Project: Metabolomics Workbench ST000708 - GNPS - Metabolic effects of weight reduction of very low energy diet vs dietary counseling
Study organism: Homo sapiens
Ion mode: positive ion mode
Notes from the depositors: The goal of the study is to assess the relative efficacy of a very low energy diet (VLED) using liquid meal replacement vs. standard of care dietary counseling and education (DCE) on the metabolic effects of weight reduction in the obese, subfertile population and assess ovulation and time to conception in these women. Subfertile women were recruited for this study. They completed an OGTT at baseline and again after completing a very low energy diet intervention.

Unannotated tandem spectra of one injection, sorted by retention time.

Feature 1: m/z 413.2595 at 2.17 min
413.2560 ; intensité 33 | 378.3458 ; intensité 2 | 372.2122 ; intensité 4 | 355.2210 ; intensité 6 | 353.2325 ; intensité 23 | 353.1537 ; intensité 4 | 313.1992 ; intensité 8 | 301.1446 ; intensité 4 | 296.2052 ; intensité 3 | 295.1933 ; intensité 100 | 98.9771 ; intensité 2

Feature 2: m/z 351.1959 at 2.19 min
310.1945 ; intensité 53 | 310.1700 ; intensité 100 | 309.2042 ; intensité 20 | 306.1355 ; intensité 15 | 208.0654 ; intensité 4 | 197.1314 ; intensité 53 | 153.0614 ; intensité 7 | 127.0845 ; intensité 9

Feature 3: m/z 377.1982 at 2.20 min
377.1988 ; intensité 100 | 336.2438 ; intensité 7 | 336.2130 ; intensité 5 | 321.0246 ; intensité 5 | 317.1909 ; intensité 3 | 317.1799 ; intensité 9 | 299.1830 ; intensité 2 | 295.1926 ; intensité 62 | 256.9638 ; intensité 44 | 147.0220 ; intensité 3

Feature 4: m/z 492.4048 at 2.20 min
475.3778 ; intensité 90 | 475.2932 ; intensité 100 | 457.3732 ; intensité 22 | 439.3620 ; intensité 27 | 421.3589 ; intensité 7 | 419.2465 ; intensité 23 | 419.2245 ; intensité 22 | 363.1778 ; intensité 41 | 363.1573 ; intensité 15 | 361.3047 ; intensité 14 | 307.1135 ; intensité 27 | 251.2025 ; intensité 21 | 251.0448 ; intensité 19 | 187.1492 ; intensité 7

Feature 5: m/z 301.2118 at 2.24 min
301.2124 ; intensité 100 | 284.2996 ; intensité 10 | 284.2742 ; intensité 2 | 245.0614 ; intensité 3 | 241.0456 ; intensité 6 | 188.9996 ; intensité 3 | 180.9758 ; intensité 15 | 132.9312 ; intensité 2 | 109.1016 ; intensité 2 | 98.0206 ; intensité 2

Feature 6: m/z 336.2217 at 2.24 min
295.1935 ; intensité 100 | 277.1446 ; intensité 3 | 252.1066 ; intensité 5 | 127.0863 ; intensité 3

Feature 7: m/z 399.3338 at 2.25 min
399.3279 ; intensité 84 | 382.2914 ; intensité 7 | 382.1438 ; intensité 4 | 381.3167 ; intensité 19 | 364.3296 ; intensité 7 | 339.2848 ; intensité 9 | 339.2490 ; intensité 24 | 339.2264 ; intensité 22 | 338.9750 ; intensité 6 | 310.2702 ; intensité 15 | 299.1598 ; intensité 12 | 297.2201 ; intensité 16 | 279.2151 ; intensité 100 | 199.0782 ; intensité 9

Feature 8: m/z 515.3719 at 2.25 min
515.3734 ; intensité 100 | 455.1558 ; intensité 3 | 453.1781 ; intensité 1 | 411.1837 ; intensité 6 | 411.1628 ; intensité 3 | 395.2231 ; intensité 4 | 291.1920 ; intensité 4 | 291.1756 ; intensité 2 | 290.2246 ; intensité 1 | 273.1893 ; intensité 14 | 265.1876 ; intensité 23 | 265.1726 ; intensité 10 | 247.1663 ; intensité 29

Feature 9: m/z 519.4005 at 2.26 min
519.4031 ; intensité 100 | 502.3597 ; intensité 2 | 501.4095 ; intensité 4 | 501.3982 ; intensité 6 | 460.2594 ; intensité 3 | 459.2501 ; intensité 5 | 459.2016 ; intensité 11 | 399.1810 ; intensité 2 | 347.2903 ; intensité 3 | 314.2858 ; intensité 3 | 303.2271 ; intensité 6 | 251.1976 ; intensité 2 | 239.1616 ; intensité 7 | 237.1489 ; intensité 5

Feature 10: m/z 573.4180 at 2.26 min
573.4249 ; intensité 100 | 555.4423 ; intensité 11 | 513.3240 ; intensité 19 | 513.2073 ; intensité 10 | 471.2014 ; intensité 4 | 453.2263 ; intensité 2 | 453.1835 ; intensité 56 | 411.1776 ; intensité 2

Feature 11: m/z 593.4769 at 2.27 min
593.4691 ; intensité 100 | 576.4887 ; intensité 5 | 576.4686 ; intensité 2 | 575.4823 ; intensité 12 | 575.4484 ; intensité 14 | 558.4600 ; intensité 21 | 557.4670 ; intensité 4 | 557.4509 ; intensité 2 | 540.4463 ; intensité 2 | 515.3416 ; intensité 3 | 404.3521 ; intensité 2 | 403.3534 ; intensité 5 | 319.1916 ; intensité 7 | 277.2195 ; intensité 4

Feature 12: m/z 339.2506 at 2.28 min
339.2479 ; intensité 100 | 322.1971 ; intensité 3 | 321.2137 ; intensité 23 | 297.1870 ; intensité 4 | 279.2175 ; intensité 6 | 256.1629 ; intensité 4 | 238.1522 ; intensité 8 | 227.0910 ; intensité 4 | 219.0620 ; intensité 3 | 159.0349 ; intensité 8 | 158.9963 ; intensité 7 | 114.9606 ; intensité 6 | 102.1296 ; intensité 4 | 98.9763 ; intensité 5

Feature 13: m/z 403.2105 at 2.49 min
403.2138 ; intensité 100 | 343.1816 ; intensité 3 | 321.2115 ; intensité 10

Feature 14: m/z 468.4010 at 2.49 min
468.4038 ; intensité 39 | 451.3680 ; intensité 37 | 433.3695 ; intensité 100 | 433.3436 ; intensité 5 | 415.3561 ; intensité 72 | 405.3932 ; intensité 12 | 405.3713 ; intensité 78 | 387.3716 ; intensité 18 | 283.1741 ; intensité 20 | 199.1340 ; intensité 5 | 179.1541 ; intensité 6 | 123.1108 ; intensité 5 | 95.0837 ; intensité 8 | 88.1170 ; intensité 10

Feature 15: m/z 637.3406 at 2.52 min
581.2408 ; intensité 100 | 525.1783 ; intensité 30 | 469.1162 ; intensité 5 | 393.0852 ; intensité 8 | 337.0214 ; intensité 8

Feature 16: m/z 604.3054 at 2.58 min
604.3113 ; intensité 100 | 546.3817 ; intensité 1 | 546.3511 ; intensité 3 | 491.2279 ; intensité 2 | 487.2852 ; intensité 2 | 487.2677 ; intensité 1 | 440.1561 ; intensité 3 | 437.1586 ; intensité 1 | 323.2814 ; intensité 1 | 322.2201 ; intensité 5 | 321.2034 ; intensité 3

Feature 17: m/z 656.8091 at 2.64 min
656.8081 ; intensité 24 | 654.3297 ; intensité 15 | 640.3169 ; intensité 49 | 639.3106 ; intensité 70 | 638.3198 ; intensité 7 | 637.3031 ; intensité 100 | 584.2497 ; intensité 12 | 583.2510 ; intensité 31 | 582.2504 ; intensité 9 | 581.2409 ; intensité 39 | 527.1863 ; intensité 7 | 526.1797 ; intensité 5 | 525.1790 ; intensité 10 | 337.0194 ; intensité 4

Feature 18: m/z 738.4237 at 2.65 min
659.2994 ; intensité 2 | 637.3005 ; intensité 100 | 581.2408 ; intensité 38 | 525.1842 ; intensité 6 | 102.1282 ; intensité 39 | 102.0925 ; intensité 8

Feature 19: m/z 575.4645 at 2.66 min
575.4644 ; intensité 100 | 573.6531 ; intensité 2 | 557.4579 ; intensité 34 | 539.4476 ; intensité 11 | 521.4294 ; intensité 2 | 515.3363 ; intensité 2 | 461.3685 ; intensité 3 | 461.3499 ; intensité 1 | 403.3576 ; intensité 4 | 389.3370 ; intensité 5 | 387.3673 ; intensité 2 | 279.2351 ; intensité 2 | 171.1051 ; intensité 4 | 125.0956 ; intensité 1

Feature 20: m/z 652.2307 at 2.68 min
644.3174 ; intensité 30 | 637.2610 ; intensité 30 | 616.2812 ; intensité 22 | 592.2265 ; intensité 29 | 592.1229 ; intensité 16 | 581.2427 ; intensité 59 | 525.2012 ; intensité 17 | 525.1782 ; intensité 71 | 468.1942 ; intensité 19 | 434.4359 ; intensité 12 | 393.0857 ; intensité 18 | 327.9939 ; intensité 11 | 185.0684 ; intensité 8 | 184.0719 ; intensité 100

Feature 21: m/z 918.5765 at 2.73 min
918.5782 ; intensité 87 | 694.3766 ; intensité 2 | 659.2666 ; intensité 4 | 637.3060 ; intensité 100 | 581.2427 ; intensité 29 | 525.1803 ; intensité 8 | 393.0767 ; intensité 2 | 282.2759 ; intensité 2

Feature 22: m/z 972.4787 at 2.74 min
972.4919 ; intensité 100 | 912.5982 ; intensité 11 | 910.5591 ; intensité 16 | 660.2763 ; intensité 9 | 654.3062 ; intensité 46 | 637.3651 ; intensité 40 | 637.3116 ; intensité 77 | 637.2950 ; intensité 25

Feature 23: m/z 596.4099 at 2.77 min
579.5010 ; intensité 30 | 578.4936 ; intensité 13 | 561.5414 ; intensité 7 | 561.4850 ; intensité 74 | 560.4723 ; intensité 6 | 543.4721 ; intensité 12 | 543.3651 ; intensité 31 | 536.3777 ; intensité 6 | 536.2199 ; intensité 6 | 525.4673 ; intensité 21 | 468.3464 ; intensité 5 | 403.3885 ; intensité 8 | 403.3574 ; intensité 100 | 137.0587 ; intensité 23

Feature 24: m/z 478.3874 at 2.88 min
478.3926 ; intensité 100 | 476.8687 ; intensité 4 | 461.3559 ; intensité 7 | 461.2973 ; intensité 8 | 460.3792 ; intensité 6 | 460.1794 ; intensité 9 | 446.3332 ; intensité 3 | 443.3444 ; intensité 10 | 418.2407 ; intensité 4 | 418.2217 ; intensité 14 | 417.2277 ; intensité 3 | 376.1410 ; intensité 3 | 223.0638 ; intensité 4 | 88.1131 ; intensité 77

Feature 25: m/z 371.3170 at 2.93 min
371.3155 ; intensité 75 | 355.0694 ; intensité 93 | 355.0407 ; intensité 7 | 354.1602 ; intensité 8 | 310.3132 ; intensité 9 | 281.0482 ; intensité 27 | 266.9991 ; intensité 100 | 259.1894 ; intensité 10 | 250.9648 ; intensité 12 | 241.1810 ; intensité 16 | 129.0537 ; intensité 30 | 111.0453 ; intensité 18 | 101.0628 ; intensité 8 | 73.0511 ; intensité 7

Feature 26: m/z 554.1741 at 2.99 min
554.1752 ; intensité 25 | 537.1474 ; intensité 9 | 519.1340 ; intensité 5 | 371.1009 ; intensité 100 | 355.0695 ; intensité 73 | 341.0134 ; intensité 2 | 297.0797 ; intensité 5 | 281.0498 ; intensité 21 | 266.9985 ; intensité 23 | 223.0625 ; intensité 25 | 207.0314 ; intensité 11 | 73.0481 ; intensité 2

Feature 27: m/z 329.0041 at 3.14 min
329.0043 ; intensité 94 | 312.1591 ; intensité 5 | 270.1324 ; intensité 4 | 269.1979 ; intensité 2 | 252.9944 ; intensité 46 | 251.0034 ; intensité 15 | 177.0122 ; intensité 3 | 176.9922 ; intensité 10 | 176.9801 ; intensité 7 | 174.9919 ; intensité 46 | 100.9880 ; intensité 3 | 98.9852 ; intensité 100 | 80.9759 ; intensité 5

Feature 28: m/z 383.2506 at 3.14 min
383.2540 ; intensité 34 | 341.2314 ; intensité 3 | 323.2254 ; intensité 100

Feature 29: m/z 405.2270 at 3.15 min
405.2278 ; intensité 100 | 370.2985 ; intensité 8 | 346.1250 ; intensité 1 | 345.2905 ; intensité 1 | 345.2102 ; intensité 10 | 327.2895 ; intensité 14 | 323.2537 ; intensité 6 | 323.2283 ; intensité 37 | 293.2455 ; intensité 4 | 253.2511 ; intensité 9 | 151.1501 ; intensité 4 | 105.0687 ; intensité 2 | 95.0952 ; intensité 2 | 81.0684 ; intensité 1

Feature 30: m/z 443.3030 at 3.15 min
383.2872 ; intensité 2 | 383.2492 ; intensité 16 | 341.2422 ; intensité 2 | 324.2195 ; intensité 2 | 323.2252 ; intensité 100 | 309.2088 ; intensité 28

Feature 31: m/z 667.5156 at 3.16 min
667.5164 ; intensité 100 | 665.4141 ; intensité 1 | 607.4929 ; intensité 7 | 383.2453 ; intensité 3 | 323.2261 ; intensité 12 | 309.2085 ; intensité 18

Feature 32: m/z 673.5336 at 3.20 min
673.5280 ; intensité 65 | 613.5185 ; intensité 4 | 613.4976 ; intensité 3 | 613.4740 ; intensité 3 | 389.2483 ; intensité 5 | 367.2865 ; intensité 13 | 329.2408 ; intensité 100

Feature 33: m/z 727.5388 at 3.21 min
727.5319 ; intensité 8 | 667.5161 ; intensité 100 | 607.4879 ; intensité 4 | 443.2668 ; intensité 15 | 383.2448 ; intensité 4 | 323.2256 ; intensité 6 | 309.2086 ; intensité 13

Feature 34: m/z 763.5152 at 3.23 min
763.5125 ; intensité 100 | 727.5432 ; intensité 25 | 703.4745 ; intensité 3 | 690.4828 ; intensité 3 | 690.4445 ; intensité 4 | 653.5005 ; intensité 10 | 653.4745 ; intensité 10 | 635.5142 ; intensité 6 | 635.4865 ; intensité 8 | 475.2849 ; intensité 3 | 419.2293 ; intensité 6 | 401.2573 ; intensité 8 | 383.2456 ; intensité 5 | 309.2117 ; intensité 14

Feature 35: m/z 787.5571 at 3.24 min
787.5575 ; intensité 100 | 727.5359 ; intensité 30 | 727.4350 ; intensité 2 | 695.5317 ; intensité 3 | 667.5095 ; intensité 3 | 653.5306 ; intensité 3 | 653.4992 ; intensité 4 | 635.4866 ; intensité 7 | 503.1984 ; intensité 3 | 443.2690 ; intensité 61 | 401.2648 ; intensité 3 | 383.2449 ; intensité 8 | 309.2090 ; intensité 14 | 184.0710 ; intensité 5

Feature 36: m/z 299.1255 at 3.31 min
299.1216 ; intensité 56 | 281.2492 ; intensité 8 | 263.2315 ; intensité 3 | 243.0619 ; intensité 45 | 186.9996 ; intensité 100 | 153.0126 ; intensité 5 | 130.9374 ; intensité 74 | 96.9512 ; intensité 15 | 57.0726 ; intensité 3

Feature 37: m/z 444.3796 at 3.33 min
444.3772 ; intensité 100 | 427.3733 ; intensité 16 | 427.3237 ; intensité 13 | 427.3048 ; intensité 18 | 409.3539 ; intensité 9 | 384.2437 ; intensité 14 | 381.3642 ; intensité 7 | 324.2461 ; intensité 8 | 324.2262 ; intensité 22 | 315.1816 ; intensité 15 | 315.1693 ; intensité 8 | 217.9583 ; intensité 14 | 185.1173 ; intensité 13 | 59.0630 ; intensité 53

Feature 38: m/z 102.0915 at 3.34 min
102.0934 ; intensité 57 | 60.0838 ; intensité 8 | 60.0475 ; intensité 100 | 58.0681 ; intensité 3

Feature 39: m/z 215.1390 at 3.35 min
174.0018 ; intensité 6 | 173.1259 ; intensité 39 | 173.0820 ; intensité 7 | 154.9976 ; intensité 3 | 154.9754 ; intensité 66 | 131.9628 ; intensité 29 | 131.0824 ; intensité 27 | 113.9499 ; intensité 100 | 113.0408 ; intensité 6 | 112.9225 ; intensité 5 | 102.0949 ; intensité 7 | 89.0363 ; intensité 16 | 71.9424 ; intensité 11 | 69.9610 ; intensité 5

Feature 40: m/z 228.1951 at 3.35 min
228.1915 ; intensité 100 | 211.1663 ; intensité 41 | 211.1061 ; intensité 14 | 193.1578 ; intensité 11 | 193.1470 ; intensité 14 | 186.9919 ; intensité 14 | 175.1478 ; intensité 71 | 149.0600 ; intensité 32 | 137.0981 ; intensité 12 | 127.0862 ; intensité 43 | 95.0867 ; intensité 26 | 81.0719 ; intensité 42 | 77.0407 ; intensité 23 | 67.0585 ; intensité 16

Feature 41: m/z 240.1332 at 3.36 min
240.1325 ; intensité 100 | 223.0825 ; intensité 3 | 198.1250 ; intensité 5 | 198.0832 ; intensité 8 | 181.0993 ; intensité 2 | 164.0775 ; intensité 5 | 157.9710 ; intensité 2 | 156.0753 ; intensité 3 | 155.1121 ; intensité 3 | 149.0210 ; intensité 2 | 127.0853 ; intensité 50 | 114.0274 ; intensité 3 | 85.0400 ; intensité 34 | 84.0826 ; intensité 2

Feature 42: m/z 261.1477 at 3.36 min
243.2110 ; intensité 22 | 202.9637 ; intensité 20 | 201.0760 ; intensité 25 | 201.0583 ; intensité 23 | 201.0229 ; intensité 65 | 160.0313 ; intensité 18 | 159.0361 ; intensité 33 | 159.0010 ; intensité 18 | 141.0369 ; intensité 34 | 141.0068 ; intensité 86 | 140.0015 ; intensité 27 | 119.0848 ; intensité 50 | 99.9834 ; intensité 63 | 98.9765 ; intensité 100

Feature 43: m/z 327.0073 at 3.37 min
327.0100 ; intensité 100 | 310.2402 ; intensité 8 | 291.0558 ; intensité 6 | 251.0633 ; intensité 6 | 250.9978 ; intensité 54 | 233.0402 ; intensité 6 | 215.0432 ; intensité 4 | 215.0266 ; intensité 11 | 174.9897 ; intensité 63 | 168.0587 ; intensité 7 | 153.0738 ; intensité 11 | 152.0593 ; intensité 11 | 98.9850 ; intensité 100 | 80.9756 ; intensité 6

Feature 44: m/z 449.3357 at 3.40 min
432.3058 ; intensité 12 | 431.0888 ; intensité 12 | 343.0253 ; intensité 17 | 59.0633 ; intensité 100

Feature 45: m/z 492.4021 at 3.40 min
492.4022 ; intensité 73 | 475.3402 ; intensité 7 | 475.2935 ; intensité 50 | 475.2670 ; intensité 5 | 432.2463 ; intensité 9 | 419.2415 ; intensité 27 | 391.2863 ; intensité 22 | 369.0106 ; intensité 6 | 363.1922 ; intensité 7 | 363.1683 ; intensité 61 | 307.1108 ; intensité 27 | 251.0425 ; intensité 19 | 102.1276 ; intensité 100 | 60.0821 ; intensité 6

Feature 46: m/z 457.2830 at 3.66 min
457.2851 ; intensité 87 | 397.2946 ; intensité 5 | 397.2623 ; intensité 19 | 367.2600 ; intensité 4 | 337.2429 ; intensité 3 | 323.2256 ; intensité 100

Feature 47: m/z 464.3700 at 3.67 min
464.3710 ; intensité 80 | 447.2767 ; intensité 53 | 447.1014 ; intensité 100 | 446.4015 ; intensité 20 | 431.0885 ; intensité 33 | 429.1121 ; intensité 20 | 429.0819 ; intensité 46 | 382.2833 ; intensité 28 | 343.0220 ; intensité 27 | 343.0138 ; intensité 18 | 341.0251 ; intensité 59 | 341.0105 ; intensité 35 | 207.0302 ; intensité 30 | 74.0979 ; intensité 25

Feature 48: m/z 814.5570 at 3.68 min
814.5500 ; intensité 100 | 796.5450 ; intensité 43 | 778.5406 ; intensité 17 | 755.4706 ; intensité 1 | 644.4286 ; intensité 1 | 644.4049 ; intensité 2 | 184.0719 ; intensité 17

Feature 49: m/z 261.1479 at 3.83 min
201.0639 ; intensité 17 | 201.0089 ; intensité 11 | 200.0748 ; intensité 11 | 160.0355 ; intensité 38 | 159.9984 ; intensité 19 | 159.0328 ; intensité 19 | 158.9975 ; intensité 23 | 141.0426 ; intensité 11 | 141.0051 ; intensité 31 | 140.9867 ; intensité 12 | 140.0022 ; intensité 30 | 114.0644 ; intensité 7 | 99.9781 ; intensité 29 | 98.9753 ; intensité 100

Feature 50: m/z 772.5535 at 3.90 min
772.5429 ; intensité 85 | 754.5370 ; intensité 100 | 184.0727 ; intensité 27

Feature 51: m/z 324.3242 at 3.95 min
324.3247 ; intensité 100 | 307.1967 ; intensité 6 | 307.1809 ; intensité 3 | 289.2033 ; intensité 2 | 282.2259 ; intensité 8 | 282.1749 ; intensité 3 | 282.1535 ; intensité 3 | 265.1842 ; intensité 2 | 247.1543 ; intensité 1 | 223.1411 ; intensité 2 | 223.1147 ; intensité 6 | 181.0599 ; intensité 13 | 115.0773 ; intensité 4 | 101.0627 ; intensité 2

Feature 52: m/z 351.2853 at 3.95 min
351.2888 ; intensité 100 | 333.3040 ; intensité 21 | 309.2038 ; intensité 9 | 225.1792 ; intensité 2 | 197.1194 ; intensité 2 | 57.0703 ; intensité 1

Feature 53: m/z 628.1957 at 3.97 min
628.1954 ; intensité 69 | 611.1832 ; intensité 4 | 611.1619 ; intensité 5 | 593.1612 ; intensité 10 | 445.1183 ; intensité 28 | 429.0881 ; intensité 16 | 371.0996 ; intensité 100 | 355.0694 ; intensité 96 | 341.0176 ; intensité 17 | 297.0831 ; intensité 8 | 281.0485 ; intensité 22 | 266.9967 ; intensité 21 | 223.0625 ; intensité 26 | 207.0311 ; intensité 8

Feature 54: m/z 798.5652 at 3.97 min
798.5562 ; intensité 58 | 780.5479 ; intensité 100 | 391.2817 ; intensité 9 | 184.0724 ; intensité 18 | 149.0224 ; intensité 2

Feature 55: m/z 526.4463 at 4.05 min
526.4436 ; intensité 100 | 509.4538 ; intensité 9 | 509.4100 ; intensité 2 | 491.4531 ; intensité 6 | 491.4277 ; intensité 7 | 491.3685 ; intensité 2 | 473.4565 ; intensité 2 | 473.4307 ; intensité 10 | 426.3237 ; intensité 5 | 403.0124 ; intensité 2 | 327.1936 ; intensité 4 | 133.0874 ; intensité 3 | 89.0642 ; intensité 3 | 88.1123 ; intensité 56

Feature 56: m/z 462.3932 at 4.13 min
462.3972 ; intensité 100 | 445.3694 ; intensité 13 | 445.1202 ; intensité 23 | 444.3827 ; intensité 55 | 429.0882 ; intensité 15 | 427.3611 ; intensité 11 | 399.3621 ; intensité 4 | 341.0176 ; intensité 25 | 324.9879 ; intensité 4 | 203.1092 ; intensité 5 | 166.0848 ; intensité 7 | 165.0906 ; intensité 7 | 151.0735 ; intensité 5 | 147.0655 ; intensité 4

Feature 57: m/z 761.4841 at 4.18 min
761.4878 ; intensité 100 | 744.4491 ; intensité 6 | 743.5560 ; intensité 3 | 701.4453 ; intensité 2 | 701.3965 ; intensité 5 | 688.3971 ; intensité 2 | 632.3454 ; intensité 2 | 219.1739 ; intensité 70 | 203.1407 ; intensité 2 | 185.0742 ; intensité 2 | 184.0720 ; intensité 8 | 179.1071 ; intensité 3

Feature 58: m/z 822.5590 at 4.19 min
822.5541 ; intensité 100 | 804.5511 ; intensité 73 | 763.4785 ; intensité 1 | 639.4885 ; intensité 2 | 184.0719 ; intensité 18

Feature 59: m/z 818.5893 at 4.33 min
818.5859 ; intensité 100 | 815.9735 ; intensité 1 | 800.5791 ; intensité 21 | 759.4532 ; intensité 6 | 718.5015 ; intensité 1 | 635.4633 ; intensité 4 | 184.0723 ; intensité 12

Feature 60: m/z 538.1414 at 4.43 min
538.1371 ; intensité 31 | 521.1224 ; intensité 21 | 521.0936 ; intensité 4 | 503.1099 ; intensité 9 | 360.8426 ; intensité 4 | 326.9524 ; intensité 4 | 299.0620 ; intensité 16 | 297.0771 ; intensité 11 | 283.0549 ; intensité 6 | 281.0510 ; intensité 100 | 225.0431 ; intensité 4 | 223.0630 ; intensité 78 | 207.0332 ; intensité 43 | 190.9983 ; intensité 5
